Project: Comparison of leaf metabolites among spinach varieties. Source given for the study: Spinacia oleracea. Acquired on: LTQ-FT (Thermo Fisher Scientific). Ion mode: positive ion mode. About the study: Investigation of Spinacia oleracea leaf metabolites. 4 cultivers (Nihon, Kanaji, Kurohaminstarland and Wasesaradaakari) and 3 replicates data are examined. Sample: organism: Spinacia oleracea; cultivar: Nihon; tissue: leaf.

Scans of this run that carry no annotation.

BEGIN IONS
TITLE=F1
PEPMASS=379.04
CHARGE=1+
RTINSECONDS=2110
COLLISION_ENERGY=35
309.91 31
310.93 100
END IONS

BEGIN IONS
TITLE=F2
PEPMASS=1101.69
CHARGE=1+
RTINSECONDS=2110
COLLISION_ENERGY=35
339.08 5
485.21 14
486.21 16
487.34 7
504.24 6
536.30 7
607.31 13
608.27 11
638.44 5
647.22 29
648.34 32
665.24 85
666.33 100
892.61 5
971.57 17
989.39 6
1044.14 27
1084.55 57
END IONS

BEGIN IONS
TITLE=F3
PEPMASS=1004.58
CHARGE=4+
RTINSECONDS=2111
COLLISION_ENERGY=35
326.33 29
354.39 37
889.40 16
936.61 74
958.12 13
959.48 26
981.83 39
982.57 70
985.51 88
988.15 77
991.52 14
1050.57 38
1142.57 53
1170.22 30
1205.16 10
1243.12 100
1532.96 13
END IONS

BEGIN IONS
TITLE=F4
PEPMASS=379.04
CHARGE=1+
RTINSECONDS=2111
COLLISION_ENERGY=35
310.07 42
310.94 100
END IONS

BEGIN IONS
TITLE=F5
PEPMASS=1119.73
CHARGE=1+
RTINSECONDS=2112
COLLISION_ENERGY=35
835.23 17
870.85 17
957.47 100
971.47 21
999.98 44
1091.15 76
END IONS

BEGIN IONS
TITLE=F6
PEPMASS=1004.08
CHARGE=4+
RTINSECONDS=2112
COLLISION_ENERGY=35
562.13 21
766.69 22
824.20 13
841.65 28
859.44 15
937.15 100
985.59 15
1033.41 12
1034.37 13
1327.88 42
1792.87 8
1848.92 4
END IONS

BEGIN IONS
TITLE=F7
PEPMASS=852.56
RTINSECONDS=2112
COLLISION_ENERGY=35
341.21 25
387.79 19
407.97 36
469.95 9
512.44 45
513.43 18
602.78 65
637.15 8
642.58 28
698.33 14
720.41 100
755.30 32
761.97 29
788.91 8
805.85 32
816.54 30
835.43 22
END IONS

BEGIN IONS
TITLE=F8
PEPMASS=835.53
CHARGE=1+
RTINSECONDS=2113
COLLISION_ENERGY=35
390.42 9
536.48 15
541.24 13
549.25 26
572.24 14
696.58 85
697.54 11
738.95 12
753.30 58
754.07 23
789.17 10
794.06 75
795.02 20
802.72 100
803.44 90
817.33 37
817.96 13
826.54 24
END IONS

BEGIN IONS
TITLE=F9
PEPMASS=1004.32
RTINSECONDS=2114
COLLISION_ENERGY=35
694.33 8
778.60 43
845.34 29
942.80 92
949.04 100
END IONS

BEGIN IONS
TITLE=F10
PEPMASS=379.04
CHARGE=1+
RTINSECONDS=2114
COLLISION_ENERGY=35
309.96 33
310.94 100
END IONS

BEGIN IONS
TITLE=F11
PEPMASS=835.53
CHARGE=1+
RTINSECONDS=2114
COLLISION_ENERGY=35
548.45 11
674.25 7
682.16 18
688.39 10
695.71 14
696.39 31
704.81 5
731.22 7
739.48 8
752.89 57
753.60 8
761.07 9
773.32 6
794.26 19
795.09 7
803.02 100
803.98 7
818.37 10
END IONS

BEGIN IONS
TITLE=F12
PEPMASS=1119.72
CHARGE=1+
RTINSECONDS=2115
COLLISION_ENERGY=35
555.80 43
557.42 61
607.49 100
674.58 72
795.28 19
947.34 81
1091.71 21
1102.09 40
END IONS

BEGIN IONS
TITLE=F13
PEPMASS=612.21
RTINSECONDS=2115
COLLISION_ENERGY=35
195.13 12
196.17 10
236.14 8
366.18 10
367.28 8
369.16 8
370.46 12
397.27 22
398.16 49
399.20 69
400.24 28
437.15 10
448.23 20
449.27 42
450.16 100
451.17 57
579.27 29
580.30 17
END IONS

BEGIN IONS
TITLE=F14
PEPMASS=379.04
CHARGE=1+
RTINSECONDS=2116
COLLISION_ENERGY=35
310.00 33
310.96 100
END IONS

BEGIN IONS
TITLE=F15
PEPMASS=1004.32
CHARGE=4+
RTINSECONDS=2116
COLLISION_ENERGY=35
680.23 55
734.91 14
735.96 15
883.44 12
948.83 44
968.52 12
970.94 100
1097.19 87
END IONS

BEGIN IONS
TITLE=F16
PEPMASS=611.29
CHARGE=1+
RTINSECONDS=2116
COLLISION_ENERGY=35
195.13 16
196.18 8
236.15 7
237.20 8
365.25 7
366.28 8
367.24 10
370.24 9
397.21 35
398.21 67
399.22 86
437.15 10
438.22 10
448.18 23
449.26 81
450.22 100
579.28 43
593.24 7
END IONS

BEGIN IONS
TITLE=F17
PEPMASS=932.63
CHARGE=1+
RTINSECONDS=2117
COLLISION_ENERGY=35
652.38 15
655.59 97
701.08 100
735.09 41
769.06 15
914.58 83
END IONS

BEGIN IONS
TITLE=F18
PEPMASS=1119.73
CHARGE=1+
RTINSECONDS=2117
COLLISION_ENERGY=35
517.60 100
837.75 31
856.85 41
931.48 10
990.40 38
1029.35 72
1102.48 27
END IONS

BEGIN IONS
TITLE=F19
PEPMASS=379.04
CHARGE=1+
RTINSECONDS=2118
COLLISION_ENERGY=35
310.00 33
310.98 100
END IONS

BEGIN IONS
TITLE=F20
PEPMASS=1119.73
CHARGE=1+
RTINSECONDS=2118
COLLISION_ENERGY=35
393.13 29
507.73 44
535.21 20
624.52 48
870.55 100
956.41 19
957.34 74
1045.41 44
END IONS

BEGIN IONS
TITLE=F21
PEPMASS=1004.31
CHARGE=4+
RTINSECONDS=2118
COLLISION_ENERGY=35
842.37 63
843.06 24
958.19 100
963.60 86
987.50 64
1203.81 51
END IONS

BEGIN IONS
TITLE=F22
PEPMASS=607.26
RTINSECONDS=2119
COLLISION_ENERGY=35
227.24 1
265.18 1
363.22 7
395.14 100
396.27 8
575.38 3
591.36 1
END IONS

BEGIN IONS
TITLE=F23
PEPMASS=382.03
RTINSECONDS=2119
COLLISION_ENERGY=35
311.77 1
313.91 100
END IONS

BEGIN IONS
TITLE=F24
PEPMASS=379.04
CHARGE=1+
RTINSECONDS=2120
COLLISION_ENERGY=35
309.99 33
311.00 100
END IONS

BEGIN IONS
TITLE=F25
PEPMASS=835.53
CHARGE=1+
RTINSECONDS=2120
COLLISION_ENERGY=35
374.39 14
541.37 18
548.42 21
681.32 13
682.35 33
695.78 28
710.51 13
739.55 22
744.10 14
752.83 91
760.89 15
785.48 27
793.84 14
794.49 34
802.79 100
803.50 25
817.27 33
818.51 21
END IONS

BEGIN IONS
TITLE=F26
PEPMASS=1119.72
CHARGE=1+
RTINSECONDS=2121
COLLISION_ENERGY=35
683.16 25
956.51 58
987.28 23
1101.37 100
END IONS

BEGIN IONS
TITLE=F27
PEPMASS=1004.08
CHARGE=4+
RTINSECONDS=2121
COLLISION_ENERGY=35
610.39 100
746.36 54
874.90 50
END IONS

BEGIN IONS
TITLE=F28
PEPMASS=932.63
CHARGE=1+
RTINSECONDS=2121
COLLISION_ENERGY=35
491.36 23
493.61 32
595.31 77
608.97 22
611.21 32
888.85 49
914.32 100
END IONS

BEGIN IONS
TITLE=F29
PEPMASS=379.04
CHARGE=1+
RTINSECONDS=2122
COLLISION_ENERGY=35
310.06 39
310.96 100
END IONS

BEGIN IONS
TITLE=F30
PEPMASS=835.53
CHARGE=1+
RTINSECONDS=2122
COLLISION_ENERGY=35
547.94 14
554.28 8
572.50 13
671.15 11
687.27 10
696.34 28
703.37 7
715.93 9
739.29 11
752.75 32
753.37 31
781.09 9
794.49 66
803.03 100
809.50 9
810.60 8
811.23 7
821.13 17
END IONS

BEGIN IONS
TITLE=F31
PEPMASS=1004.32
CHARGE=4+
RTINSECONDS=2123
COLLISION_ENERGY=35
319.48 100
395.10 75
661.50 74
840.88 80
902.23 35
1054.69 38
1165.29 49
END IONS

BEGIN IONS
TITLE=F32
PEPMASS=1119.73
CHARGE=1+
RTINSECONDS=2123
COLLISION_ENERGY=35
487.50 21
949.46 12
1052.73 100
1061.50 31
1102.44 41
END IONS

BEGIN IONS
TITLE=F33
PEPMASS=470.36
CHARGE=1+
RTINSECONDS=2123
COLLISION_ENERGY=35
208.76 39
218.61 32
301.33 87
302.28 100
303.20 51
313.67 31
330.30 54
330.93 99
336.12 41
339.53 55
342.32 75
350.00 37
351.27 32
389.02 81
429.27 45
434.93 43
452.52 60
460.77 32
END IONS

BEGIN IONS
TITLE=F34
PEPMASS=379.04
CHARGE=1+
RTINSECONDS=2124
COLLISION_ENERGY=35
310.15 41
311.03 100
END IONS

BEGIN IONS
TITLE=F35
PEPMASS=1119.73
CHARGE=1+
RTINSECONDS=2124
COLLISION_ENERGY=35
623.31 59
1055.26 94
1074.54 100
END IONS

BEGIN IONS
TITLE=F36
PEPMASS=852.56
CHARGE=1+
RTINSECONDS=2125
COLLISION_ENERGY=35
468.05 6
477.02 9
553.31 100
553.93 38
702.42 22
760.15 1
778.32 16
817.04 4
834.74 5
END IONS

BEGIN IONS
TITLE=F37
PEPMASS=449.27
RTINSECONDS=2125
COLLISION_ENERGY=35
169.10 16
195.21 2
245.31 8
261.20 2
263.20 2
280.43 2
305.23 3
313.46 2
322.09 3
337.31 100
368.83 2
391.61 1
403.43 4
417.35 2
426.39 2
427.15 2
430.98 30
440.15 2
END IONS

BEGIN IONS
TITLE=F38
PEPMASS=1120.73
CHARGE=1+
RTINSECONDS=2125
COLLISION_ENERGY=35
324.28 27
639.59 12
657.68 19
670.37 9
777.81 12
805.77 12
940.18 87
989.83 60
1089.02 100
END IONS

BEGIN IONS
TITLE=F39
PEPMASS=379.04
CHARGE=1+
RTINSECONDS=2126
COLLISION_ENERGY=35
310.06 38
310.96 100
END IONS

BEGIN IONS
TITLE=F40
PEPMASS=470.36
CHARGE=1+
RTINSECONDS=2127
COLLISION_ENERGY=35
259.03 66
270.27 33
301.17 90
302.27 57
303.28 32
306.07 29
330.53 88
331.29 43
338.85 34
341.60 100
345.44 28
363.52 26
396.59 34
425.05 29
425.92 31
429.26 30
438.76 24
452.16 64
END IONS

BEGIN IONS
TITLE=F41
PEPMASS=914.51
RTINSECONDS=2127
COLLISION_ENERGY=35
331.23 42
504.34 56
667.85 76
697.32 100
734.22 88
798.04 40
840.88 38
845.74 87
END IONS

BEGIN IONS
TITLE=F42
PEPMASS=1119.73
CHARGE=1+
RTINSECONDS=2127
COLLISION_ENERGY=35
435.22 15
576.72 12
957.35 27
1020.20 24
1061.60 100
1074.47 83
1101.45 60
END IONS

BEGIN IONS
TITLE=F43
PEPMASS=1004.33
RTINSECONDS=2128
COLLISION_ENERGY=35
506.71 74
600.46 32
743.53 100
750.63 10
838.64 15
958.39 51
986.04 88
END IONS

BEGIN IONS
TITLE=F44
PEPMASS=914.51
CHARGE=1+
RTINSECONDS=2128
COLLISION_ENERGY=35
595.19 100
611.41 31
645.31 19
751.60 23
752.43 63
753.55 67
788.55 28
855.36 37
868.46 23
880.32 72
END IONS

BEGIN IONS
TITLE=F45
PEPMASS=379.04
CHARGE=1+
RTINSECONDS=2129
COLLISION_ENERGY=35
310.00 31
310.96 100
END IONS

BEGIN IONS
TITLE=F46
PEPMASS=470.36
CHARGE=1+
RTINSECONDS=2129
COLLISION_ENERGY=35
211.78 62
298.71 29
301.27 46
302.41 48
303.22 29
304.88 58
330.66 86
331.36 100
341.53 85
342.18 26
353.38 30
368.18 26
370.74 40
420.99 31
427.33 27
429.36 87
437.33 71
452.32 74
END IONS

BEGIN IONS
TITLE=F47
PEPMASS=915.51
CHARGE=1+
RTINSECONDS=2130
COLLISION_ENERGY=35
430.95 25
690.46 44
703.36 100
739.99 16
753.57 43
848.86 51
END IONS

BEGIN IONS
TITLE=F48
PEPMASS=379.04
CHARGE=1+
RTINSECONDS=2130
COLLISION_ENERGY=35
309.97 33
310.94 100
END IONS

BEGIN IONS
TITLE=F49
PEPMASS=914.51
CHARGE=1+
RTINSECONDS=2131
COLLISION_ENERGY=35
375.45 20
461.75 18
752.24 100
767.59 26
842.40 9
896.56 13
END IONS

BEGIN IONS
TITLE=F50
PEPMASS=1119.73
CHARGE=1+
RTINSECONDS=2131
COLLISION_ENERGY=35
503.39 75
777.24 45
796.14 48
875.46 29
1018.31 45
1061.46 100
END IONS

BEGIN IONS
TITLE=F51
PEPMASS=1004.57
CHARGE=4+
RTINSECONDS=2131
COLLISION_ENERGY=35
828.27 33
842.07 100
907.63 9
920.81 10
968.27 22
985.70 9
986.41 43
1101.00 79
1366.91 60
END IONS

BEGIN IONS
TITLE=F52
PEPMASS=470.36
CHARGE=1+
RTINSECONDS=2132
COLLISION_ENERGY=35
258.27 32
263.13 29
301.20 68
302.11 37
304.95 40
308.19 59
313.24 30
330.59 87
341.71 28
350.80 41
381.02 31
384.27 52
385.76 29
406.13 29
426.20 35
429.16 100
452.39 48
453.31 42
END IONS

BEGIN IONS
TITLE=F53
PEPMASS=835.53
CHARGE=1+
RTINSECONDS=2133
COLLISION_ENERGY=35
481.32 17
548.30 50
553.61 27
663.39 9
680.38 10
696.34 100
697.28 8
705.52 13
724.37 10
752.66 75
753.62 48
762.76 17
794.36 49
795.07 38
802.80 43
803.58 35
817.57 11
818.46 18
END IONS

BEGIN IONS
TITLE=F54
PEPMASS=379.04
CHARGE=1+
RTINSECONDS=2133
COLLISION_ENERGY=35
309.98 32
310.98 100
END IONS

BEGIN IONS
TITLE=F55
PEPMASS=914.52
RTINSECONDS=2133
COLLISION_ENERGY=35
323.48 34
560.29 91
613.19 12
761.97 100
824.25 64
830.37 55
896.23 47
END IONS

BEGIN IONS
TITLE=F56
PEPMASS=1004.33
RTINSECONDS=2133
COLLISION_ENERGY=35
569.90 34
726.35 14
868.90 13
893.22 28
958.26 100
989.82 29
END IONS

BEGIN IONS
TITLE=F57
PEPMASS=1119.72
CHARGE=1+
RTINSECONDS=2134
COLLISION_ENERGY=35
609.53 67
795.20 32
957.27 41
999.48 82
1101.16 100
END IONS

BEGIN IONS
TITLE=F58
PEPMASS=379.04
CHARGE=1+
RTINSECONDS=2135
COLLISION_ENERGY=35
309.96 33
310.96 100
END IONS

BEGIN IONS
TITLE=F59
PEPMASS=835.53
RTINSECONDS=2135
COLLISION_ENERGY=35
501.29 10
529.57 11
548.57 10
561.41 11
677.96 25
682.24 26
696.37 59
697.28 37
739.00 16
747.77 15
752.92 96
793.83 13
794.63 100
803.20 90
812.00 13
817.12 75
817.86 14
825.83 20
END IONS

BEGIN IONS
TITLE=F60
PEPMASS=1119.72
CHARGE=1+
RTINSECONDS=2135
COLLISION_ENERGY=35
511.20 80
990.59 100
1090.93 90
1091.66 31
1101.26 52
END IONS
